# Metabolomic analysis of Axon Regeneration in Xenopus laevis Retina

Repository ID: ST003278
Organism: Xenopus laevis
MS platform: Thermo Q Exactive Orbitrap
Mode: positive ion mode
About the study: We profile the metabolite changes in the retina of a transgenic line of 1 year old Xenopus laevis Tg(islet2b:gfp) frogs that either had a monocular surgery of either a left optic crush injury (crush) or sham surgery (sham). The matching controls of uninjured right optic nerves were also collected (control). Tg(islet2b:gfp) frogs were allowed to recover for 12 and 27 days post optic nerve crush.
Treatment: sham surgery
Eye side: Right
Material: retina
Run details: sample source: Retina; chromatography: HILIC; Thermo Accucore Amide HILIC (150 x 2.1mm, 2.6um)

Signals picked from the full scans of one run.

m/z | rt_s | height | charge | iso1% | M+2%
219.1485 | 236 | 5.1e6 | 1 | 14 | -
83.0607 | 237 | 8.5e7 | - | - | -
83.0607 | 239 | 7.9e7 | - | - | -
568.3379 | 239 | 6.9e7 | 1 | 32 | 5
496.3380 | 239 | 1.2e7 | 1 | 26 | 4
494.3224 | 239 | 9.3e6 | 1 | 26 | -
520.3382 | 239 | 2.2e6 | 1 | 26 | -
570.3538 | 239 | 1.5e6 | 1 | 37 | 5
546.3537 | 239 | 1.0e6 | 1 | 27 | -
526.2911 | 241 | 5.5e7 | 1 | 29 | 5
502.2910 | 241 | 3.5e6 | 1 | 28 | 4
500.2754 | 243 | 3.1e6 | 1 | 26 | 4
528.3069 | 243 | 9.7e5 | 1 | 30 | -
95.0606 | 245 | 8.0e6 | - | - | -
578.9037 | 246 | 1.3e6 | 1 | 18 | -
199.0006 | 246 | 1.2e6 | - | - | -
564.8881 | 246 | 1.1e6 | - | - | -
554.9037 | 246 | 1.0e6 | 1 | 16 | -
144.9818 | 248 | 9.8e5 | - | - | -
468.3069 | 249 | 1.0e6 | - | - | -
83.0607 | 251 | 8.4e7 | - | - | -
205.0788 | 251 | 1.1e6 | 1 | 10 | -
182.1032 | 252 | 2.0e6 | - | - | -
83.0607 | 253 | 7.7e7 | - | - | -
81.0451 | 253 | 1.4e7 | - | - | -
152.0561 | 254 | 1.8e6 | - | - | -
83.0607 | 255 | 7.7e7 | - | - | -
210.1482 | 255 | 1.8e6 | - | - | -
526.2912 | 256 | 4.5e7 | 1 | 30 | 5
219.1485 | 256 | 3.7e6 | - | - | -
500.2755 | 256 | 2.8e6 | 1 | 27 | 4
502.2911 | 256 | 2.7e6 | 1 | 30 | -
102.1278 | 256 | 1.7e6 | - | - | -
184.0727 | 256 | 9.5e5 | - | - | -
123.0790 | 260 | 3.6e6 | - | - | -
568.3379 | 261 | 1.2e8 | 1 | 33 | 5
83.0607 | 261 | 8.3e7 | - | - | -
522.3538 | 261 | 4.1e7 | 1 | 29 | 4
496.3381 | 261 | 2.7e7 | 1 | 26 | 4
494.3225 | 261 | 2.4e7 | 1 | 26 | 4
544.3380 | 261 | 1.0e7 | 1 | 30 | 5
542.3223 | 261 | 9.5e6 | 1 | 32 | 4
520.3382 | 261 | 4.7e6 | 1 | 26 | 5
301.2839 | 261 | 2.7e6 | 1 | 18 | -
570.3537 | 261 | 2.4e6 | 1 | 38 | 7
210.1482 | 261 | 1.8e6 | 1 | 15 | -
546.3537 | 261 | 1.5e6 | 1 | 29 | 5
184.0728 | 261 | 1.3e6 | - | - | -
141.1382 | 261 | 1.2e6 | 1 | 10 | -
329.3151 | 261 | 1.2e6 | 1 | 18 | -
518.3225 | 261 | 9.1e5 | 1 | 25 | -
100.1122 | 262 | 7.0e6 | - | - | -
118.1226 | 262 | 9.0e5 | - | - | -
202.1793 | 263 | 2.1e6 | - | - | -
102.1278 | 265 | 3.1e7 | - | - | -
74.0969 | 265 | 8.5e6 | - | - | -
203.1829 | 265 | 2.2e6 | - | - | -
84.0641 | 266 | 3.5e6 | - | - | -
100.1123 | 267 | 7.5e6 | 1 | 7 | -
83.0607 | 268 | 8.5e7 | 1 | 4 | -
152.0562 | 269 | 1.3e7 | 1 | 5 | -
158.1535 | 269 | 1.2e6 | - | - | -
102.1278 | 270 | 3.1e7 | - | - | -
570.2808 | 270 | 1.3e7 | 1 | 30 | 5
210.1329 | 270 | 4.3e6 | - | - | -
102.1278 | 272 | 3.6e7 | - | - | -
118.1226 | 272 | 3.6e6 | - | - | -
102.1279 | 274 | 3.7e7 | - | - | -
202.1795 | 274 | 1.2e7 | - | - | -
118.1226 | 275 | 5.4e6 | - | - | -
83.0607 | 276 | 7.4e7 | - | - | -
210.1330 | 276 | 1.1e7 | - | - | -
95.0606 | 276 | 7.2e6 | - | - | -
158.1535 | 277 | 1.4e6 | - | - | -
246.2056 | 277 | 1.3e6 | - | - | -
295.1279 | 277 | 1.1e6 | 1 | 15 | -
83.0607 | 279 | 8.1e7 | - | - | -
102.1279 | 280 | 4.3e7 | 1 | 0 | -
74.0969 | 280 | 1.1e7 | - | - | -
103.1312 | 280 | 2.6e6 | - | - | -
118.1226 | 281 | 5.3e6 | - | - | -
626.3909 | 281 | 1.4e6 | 1 | 36 | 7
244.0921 | 281 | 9.4e5 | 1 | 8 | -
210.1330 | 282 | 1.3e7 | 1 | 9 | -
462.2238 | 283 | 3.9e6 | - | - | -
412.2083 | 283 | 3.8e6 | - | - | -
422.1926 | 283 | 3.7e6 | 1 | 21 | -
502.2550 | 283 | 3.5e6 | 1 | 23 | -
542.2863 | 283 | 3.5e6 | 1 | 33 | -
382.1614 | 283 | 2.5e6 | - | - | -
342.1303 | 283 | 1.4e6 | - | - | -
440.2396 | 283 | 1.0e6 | - | - | -
500.2394 | 283 | 9.6e5 | - | - | -
284.3303 | 291 | 1.0e7 | - | - | -
279.0925 | 291 | 1.7e6 | 1 | 18 | -
332.3301 | 291 | 9.5e5 | 1 | 25 | -
95.0606 | 292 | 7.1e6 | - | - | -
154.0720 | 292 | 1.1e6 | 1 | 6 | -
81.0451 | 293 | 1.2e7 | - | - | -
137.0455 | 293 | 6.4e6 | 1 | 5 | -
144.9818 | 293 | 2.0e6 | 1 | 4 | 47
182.1032 | 293 | 9.2e5 | - | - | -
83.0607 | 294 | 7.0e7 | - | - | -
97.0399 | 294 | 3.1e6 | - | - | -
570.2810 | 296 | 4.4e6 | 1 | 31 | 5
166.0858 | 296 | 2.2e6 | - | - | -
102.1279 | 297 | 1.9e7 | - | - | -
210.1330 | 297 | 1.9e7 | 1 | 9 | 1
118.1226 | 297 | 5.8e6 | 1 | 6 | -
113.1074 | 297 | 2.7e6 | - | - | -
205.0966 | 297 | 1.7e6 | - | - | -
125.1072 | 297 | 1.0e6 | 1 | 9 | -
81.0452 | 298 | 9.8e6 | - | - | -
83.0607 | 299 | 6.5e7 | - | - | -
104.1071 | 300 | 4.0e6 | - | - | -
196.0034 | 301 | 9.8e5 | - | - | -
74.0969 | 302 | 1.5e7 | 1 | 4 | -
166.0858 | 302 | 5.1e6 | 1 | 9 | -
88.0760 | 302 | 2.3e6 | 1 | 4 | -
104.1071 | 303 | 8.0e7 | - | - | -
83.0608 | 304 | 6.4e7 | - | - | -
74.0969 | 304 | 1.3e7 | - | - | -
104.1071 | 305 | 8.9e7 | 1 | 5 | -
95.0606 | 305 | 6.7e6 | - | - | -
74.0969 | 306 | 1.8e7 | - | - | -
323.2239 | 306 | 7.1e6 | 1 | 8 | -
132.1016 | 306 | 4.7e6 | - | - | -
135.0914 | 306 | 1.2e6 | 1 | 8 | -
102.1279 | 307 | 9.1e6 | - | - | -
105.0425 | 307 | 4.5e6 | - | - | -
81.0452 | 308 | 7.3e6 | - | - | -
104.1070 | 310 | 4.8e7 | 1 | 10 | 2
83.0608 | 311 | 2.4e7 | - | - | -
104.1071 | 312 | 2.9e8 | 1 | 6 | -
284.3304 | 312 | 3.9e6 | 1 | 21 | -
104.1071 | 313 | 2.4e8 | 1 | 7 | -
132.1017 | 313 | 7.1e6 | - | - | -
105.1042 | 313 | 1.1e6 | - | - | -
138.1217 | 314 | 8.2e6 | - | - | -
104.1071 | 315 | 2.5e8 | 1 | 7 | -
83.0607 | 315 | 6.0e7 | - | - | -
95.0606 | 315 | 5.9e6 | - | - | -
105.0424 | 316 | 9.4e6 | - | - | -
83.0608 | 317 | 6.2e7 | - | - | -
144.9818 | 317 | 2.2e6 | - | - | -
83.0607 | 318 | 5.5e7 | - | - | -
132.1016 | 318 | 1.3e7 | 1 | 6 | -
179.1481 | 318 | 1.0e6 | - | - | -
105.0424 | 319 | 2.2e7 | - | - | -
81.0452 | 319 | 8.0e6 | 1 | 5 | -
104.1071 | 320 | 2.8e8 | 1 | 5 | -
83.0607 | 320 | 8.0e7 | 1 | 4 | -
81.0451 | 321 | 9.9e6 | 1 | 4 | -
95.0606 | 321 | 7.1e6 | 1 | 6 | -
87.0920 | 321 | 2.5e6 | 1 | 6 | -
121.0161 | 321 | 9.9e5 | - | - | -
83.0608 | 322 | 7.4e7 | 1 | 4 | -
105.0424 | 322 | 2.3e7 | - | - | -
74.0969 | 322 | 1.9e7 | - | - | -
79.9901 | 322 | 1.2e7 | - | - | -
104.1071 | 323 | 3.3e8 | - | - | -
81.9882 | 323 | 9.9e5 | - | - | -
105.0424 | 324 | 3.2e7 | - | - | -
166.1069 | 324 | 1.5e6 | - | - | -
116.0705 | 324 | 1.2e6 | - | - | -
81.0452 | 325 | 7.8e6 | - | - | -
102.0551 | 325 | 3.5e6 | - | - | -
83.0607 | 326 | 7.2e7 | - | - | -
105.0424 | 326 | 2.3e7 | - | - | -
74.0969 | 326 | 1.9e7 | - | - | -
116.0706 | 328 | 2.0e6 | - | - | -
74.0969 | 329 | 2.3e7 | - | - | -
79.9901 | 329 | 9.7e6 | - | - | -
144.9818 | 329 | 3.3e6 | - | - | -
146.9799 | 329 | 1.6e6 | 1 | 4 | -
132.0030 | 330 | 1.7e6 | 1 | 4 | -
104.1089 | 330 | 1.3e6 | - | - | -
203.2225 | 330 | 1.2e6 | - | - | -
172.9793 | 330 | 9.0e5 | - | - | -
74.0969 | 332 | 1.9e7 | - | - | -
79.9901 | 334 | 8.7e6 | - | - | -
102.1279 | 336 | 9.5e6 | - | - | -
88.0760 | 338 | 1.3e6 | - | - | -
83.0607 | 339 | 5.0e7 | - | - | -
568.3380 | 340 | 1.3e7 | 1 | 31 | 5
284.3302 | 340 | 8.8e6 | 1 | 20 | 2
210.1330 | 340 | 5.4e6 | - | - | -
522.3539 | 340 | 5.3e6 | 1 | 29 | 3
526.2912 | 340 | 5.1e6 | 1 | 28 | 4
496.3381 | 340 | 3.8e6 | 1 | 25 | -
202.1796 | 340 | 3.4e6 | 1 | 11 | -
494.3225 | 340 | 2.7e6 | 1 | 28 | -
118.1226 | 340 | 2.6e6 | - | - | -
166.0858 | 340 | 2.5e6 | 1 | 8 | -
232.1148 | 340 | 2.3e6 | 1 | 9 | -
196.0034 | 340 | 2.0e6 | 1 | 6 | -
137.0455 | 340 | 1.8e6 | - | - | -
590.3199 | 340 | 1.5e6 | 1 | 37 | 7
152.0563 | 340 | 1.5e6 | - | - | -
544.3373 | 340 | 1.4e6 | 1 | 29 | -
570.2809 | 340 | 1.2e6 | 1 | 29 | -
199.0006 | 340 | 1.2e6 | - | - | -
542.3224 | 340 | 1.1e6 | 1 | 28 | -
83.0608 | 341 | 4.9e7 | - | - | -
81.0451 | 341 | 9.3e6 | - | - | -
82.0530 | 341 | 4.1e6 | 1 | 6 | -
97.0399 | 341 | 3.4e6 | - | - | -
222.1693 | 341 | 9.3e5 | - | - | -
74.0969 | 342 | 2.6e7 | 1 | 4 | -
118.0862 | 342 | 2.3e6 | - | - | -
126.0218 | 342 | 1.6e6 | - | - | -
104.1071 | 343 | 2.0e8 | - | - | -
105.0424 | 343 | 4.3e7 | 1 | 5 | -
116.0706 | 343 | 4.1e6 | 1 | 6 | -
166.1069 | 343 | 2.2e6 | 1 | 6 | 2
132.0029 | 343 | 2.2e6 | - | - | -
143.0481 | 343 | 1.8e6 | - | - | -
106.0864 | 343 | 1.6e6 | 1 | 5 | -
203.2225 | 343 | 1.6e6 | 1 | 11 | -
146.0184 | 343 | 1.5e6 | - | - | -
90.9769 | 343 | 1.2e6 | - | - | -
172.9793 | 343 | 1.1e6 | - | - | -
102.1279 | 344 | 6.9e6 | - | - | -
122.0810 | 344 | 1.2e6 | - | - | -
83.0607 | 345 | 6.3e7 | - | - | -
74.0969 | 345 | 2.3e7 | - | - | -
79.9901 | 345 | 1.1e7 | 1 | 3 | -
81.0451 | 345 | 8.4e6 | - | - | -
116.0706 | 346 | 3.8e6 | - | - | -
104.1071 | 347 | 1.2e8 | - | - | -
83.0608 | 347 | 5.1e7 | - | - | -
102.1279 | 348 | 6.9e6 | - | - | -
87.0920 | 348 | 1.8e6 | - | - | -
90.0917 | 348 | 1.1e6 | - | - | -
83.0607 | 349 | 5.3e7 | - | - | -
95.0606 | 350 | 5.0e6 | - | - | -
104.1072 | 352 | 1.1e8 | 1 | 0 | -
105.0424 | 352 | 3.0e7 | - | - | -
104.1071 | 354 | 1.3e8 | 1 | 0 | -
74.0969 | 354 | 2.9e7 | 1 | 0 | -
144.9818 | 354 | 7.8e6 | - | - | -
146.9799 | 354 | 3.5e6 | 1 | 4 | -
122.0811 | 354 | 1.7e6 | - | - | -
83.0608 | 355 | 4.6e7 | - | - | -
81.0451 | 355 | 7.4e6 | - | - | -
97.0399 | 355 | 2.1e6 | - | - | -
102.1279 | 356 | 3.1e6 | - | - | -
83.0607 | 358 | 2.7e7 | - | - | -
132.0765 | 358 | 2.8e6 | 1 | 8 | -
144.9818 | 359 | 9.2e6 | 1 | 4 | -
284.3303 | 359 | 2.9e6 | 1 | 20 | 2
204.1225 | 359 | 2.3e6 | 1 | 9 | -
232.1149 | 359 | 1.5e6 | 1 | 8 | -
132.0030 | 359 | 1.1e6 | - | - | -
122.0811 | 359 | 8.8e5 | - | - | -
83.0607 | 360 | 3.4e7 | - | - | -
74.0969 | 360 | 2.2e7 | - | - | -
104.1071 | 361 | 4.3e7 | 1 | 8 | -
74.0969 | 362 | 1.7e7 | - | - | -
105.0424 | 362 | 1.1e7 | - | - | -
83.0608 | 363 | 1.9e7 | - | - | -
74.0970 | 365 | 8.5e6 | - | - | -
74.0970 | 367 | 4.6e6 | - | - | -
74.0971 | 370 | 6.3e7 | 1 | 5 | -
138.1220 | 370 | 4.1e6 | 1 | 10 | -
113.1076 | 370 | 3.4e6 | 1 | 11 | -
100.1125 | 370 | 2.6e6 | 1 | 6 | -
90.9772 | 370 | 2.2e6 | - | - | -
97.0401 | 370 | 1.9e6 | 1 | 4 | -
76.0763 | 370 | 1.8e6 | - | - | -
90.0555 | 370 | 1.3e6 | - | - | -
88.0763 | 370 | 1.1e6 | - | - | -
106.0866 | 370 | 1.0e6 | - | - | -
90.0919 | 370 | 8.9e5 | - | - | -
104.1073 | 371 | 7.8e7 | 1 | 6 | -
74.0971 | 371 | 4.0e7 | 1 | 7 | -
132.0768 | 371 | 1.9e7 | 1 | 4 | 2
144.9821 | 371 | 1.3e7 | 1 | 4 | 45
284.3309 | 371 | 9.8e6 | 1 | 19 | 2
116.0709 | 371 | 5.8e6 | 1 | 5 | -
204.1230 | 371 | 5.5e6 | 1 | 8 | -
232.1154 | 371 | 4.9e6 | 1 | 9 | -
154.0586 | 371 | 3.4e6 | - | - | -
95.0608 | 371 | 2.8e6 | - | - | -
132.1019 | 371 | 2.7e6 | - | - | -
118.1229 | 371 | 2.6e6 | - | - | -
210.1335 | 371 | 2.2e6 | 1 | 8 | -
215.1253 | 371 | 2.1e6 | 1 | 10 | -
273.1670 | 371 | 2.0e6 | 1 | 11 | -
217.1046 | 371 | 2.0e6 | 1 | 7 | -
118.0865 | 371 | 1.7e6 | 1 | 5 | 4
123.0792 | 371 | 1.6e6 | - | - | -
166.1073 | 371 | 1.5e6 | - | - | -
122.0813 | 371 | 1.5e6 | 1 | 4 | 11
196.2059 | 371 | 1.1e6 | - | - | -
102.0918 | 371 | 1.1e6 | 1 | 5 | 8
143.1179 | 371 | 1.1e6 | - | - | -
202.1800 | 371 | 1.0e6 | 1 | 11 | -
111.0920 | 371 | 1.0e6 | - | - | -
568.3393 | 371 | 1.0e6 | 1 | 31 | -
125.1075 | 371 | 1.0e6 | - | - | -
255.1565 | 371 | 1.0e6 | - | - | -
130.1591 | 371 | 9.6e5 | - | - | -
182.1903 | 371 | 9.4e5 | 1 | 13 | -
256.2996 | 371 | 8.9e5 | - | - | -
105.0425 | 372 | 1.1e7 | 1 | 4 | -
79.9902 | 372 | 2.2e6 | - | - | -
83.0608 | 378 | 2.3e7 | 1 | 5 | -
284.3305 | 378 | 2.1e7 | 1 | 19 | 2
144.9819 | 378 | 1.4e7 | 1 | 3 | 44
105.1105 | 378 | 1.3e7 | - | - | -
102.1280 | 378 | 9.6e6 | 1 | 6 | -
75.1003 | 378 | 8.3e6 | - | - | -
113.1075 | 378 | 8.0e6 | 1 | 6 | -
76.0762 | 378 | 5.3e6 | - | - | -
95.0607 | 378 | 5.2e6 | 1 | 5 | -
116.0707 | 378 | 4.2e6 | 1 | 6 | -
232.1151 | 378 | 3.7e6 | 1 | 9 | -
273.1666 | 378 | 3.5e6 | 1 | 12 | -
204.1227 | 378 | 3.4e6 | - | - | -
100.1124 | 378 | 3.2e6 | 1 | 7 | -
217.1043 | 378 | 3.0e6 | - | - | -
118.1227 | 378 | 3.0e6 | - | - | -
154.0584 | 378 | 2.7e6 | 1 | 4 | -
104.0709 | 378 | 2.6e6 | - | - | -
102.0916 | 378 | 2.6e6 | - | - | -
138.1218 | 378 | 2.4e6 | - | - | -
106.0459 | 378 | 2.4e6 | - | - | -
81.0452 | 378 | 2.4e6 | 1 | 4 | -
111.0918 | 378 | 2.2e6 | - | - | -
256.2993 | 378 | 1.9e6 | - | - | -
210.1332 | 378 | 1.8e6 | 1 | 12 | -
568.3386 | 378 | 1.7e6 | 1 | 37 | 4
97.0764 | 378 | 1.6e6 | - | - | -
122.0812 | 378 | 1.6e6 | - | - | -
196.2057 | 378 | 1.6e6 | - | - | -
102.0552 | 378 | 1.5e6 | - | - | -
255.1561 | 378 | 1.5e6 | - | - | -
132.1018 | 378 | 1.4e6 | - | - | -
125.1073 | 378 | 1.2e6 | - | - | -
182.1901 | 378 | 1.2e6 | - | - | -
130.1589 | 378 | 1.2e6 | - | - | -
313.1978 | 378 | 1.1e6 | - | - | -
202.1797 | 378 | 1.1e6 | - | - | -
86.0969 | 378 | 1.1e6 | - | - | -
304.2991 | 378 | 1.1e6 | - | - | -
87.0921 | 378 | 1.1e6 | - | - | -
123.0791 | 378 | 1.0e6 | - | - | -
114.1278 | 378 | 1.0e6 | - | - | -
166.1071 | 378 | 1.0e6 | - | - | -
143.1177 | 378 | 1.0e6 | - | - | -
279.0927 | 378 | 9.7e5 | 1 | 16 | -
90.0554 | 378 | 9.5e5 | - | - | -
90.0918 | 378 | 9.3e5 | - | - | -
118.0863 | 378 | 9.1e5 | - | - | -
298.3098 | 378 | 9.0e5 | - | - | -
332.3304 | 378 | 8.9e5 | 1 | 19 | -
104.1072 | 383 | 1.1e8 | 1 | 5 | -
74.0969 | 383 | 7.4e7 | 1 | 5 | -
105.0425 | 383 | 2.5e7 | 1 | 4 | -
284.3303 | 383 | 1.5e7 | 1 | 18 | 2
83.0608 | 383 | 1.1e7 | 1 | 3 | -
113.1074 | 383 | 4.2e6 | 1 | 8 | -
102.1279 | 383 | 3.7e6 | 1 | 6 | -
132.0766 | 383 | 3.3e6 | 1 | 5 | -
87.0921 | 383 | 2.9e6 | - | - | -
144.9818 | 383 | 2.7e6 | - | - | -
273.1664 | 383 | 2.3e6 | - | - | -
232.1149 | 383 | 2.0e6 | 1 | 7 | -
217.1041 | 383 | 1.7e6 | - | - | -
118.1226 | 383 | 1.4e6 | - | - | -
215.1249 | 383 | 1.3e6 | - | - | -
115.1230 | 383 | 1.3e6 | - | - | -
76.0762 | 383 | 1.3e6 | - | - | -
256.2991 | 383 | 1.2e6 | 1 | 11 | -
204.1226 | 383 | 1.1e6 | 1 | 13 | -
116.0706 | 383 | 1.1e6 | 1 | 5 | -
100.1123 | 383 | 1.1e6 | - | - | -
111.0918 | 383 | 1.1e6 | - | - | -
255.1559 | 383 | 1.0e6 | - | - | -
146.9800 | 383 | 9.9e5 | - | - | -
102.0916 | 383 | 9.4e5 | - | - | -
95.0607 | 383 | 9.2e5 | 1 | 6 | -
196.2055 | 383 | 9.2e5 | 1 | 19 | -
83.0608 | 388 | 4.2e6 | 1 | 4 | -
144.9818 | 388 | 3.6e6 | - | - | -
102.1279 | 388 | 2.5e6 | - | - | -
146.9800 | 388 | 1.6e6 | - | - | -
132.0765 | 388 | 1.3e6 | 1 | 5 | 3
113.1074 | 388 | 1.2e6 | 1 | 6 | -
104.1071 | 389 | 3.6e7 | - | - | -
105.0424 | 389 | 6.0e6 | - | - | -
79.9901 | 389 | 1.4e6 | - | - | -
74.0969 | 391 | 5.7e6 | - | - | -
104.1071 | 392 | 6.7e7 | 1 | 4 | -
105.0424 | 392 | 1.2e7 | 1 | 4 | -
284.3303 | 392 | 4.9e6 | 1 | 18 | 2
79.9902 | 392 | 2.8e6 | 1 | 2 | 9
568.3381 | 393 | 1.1e6 | 1 | 34 | 6
74.0970 | 394 | 8.2e6 | - | - | -
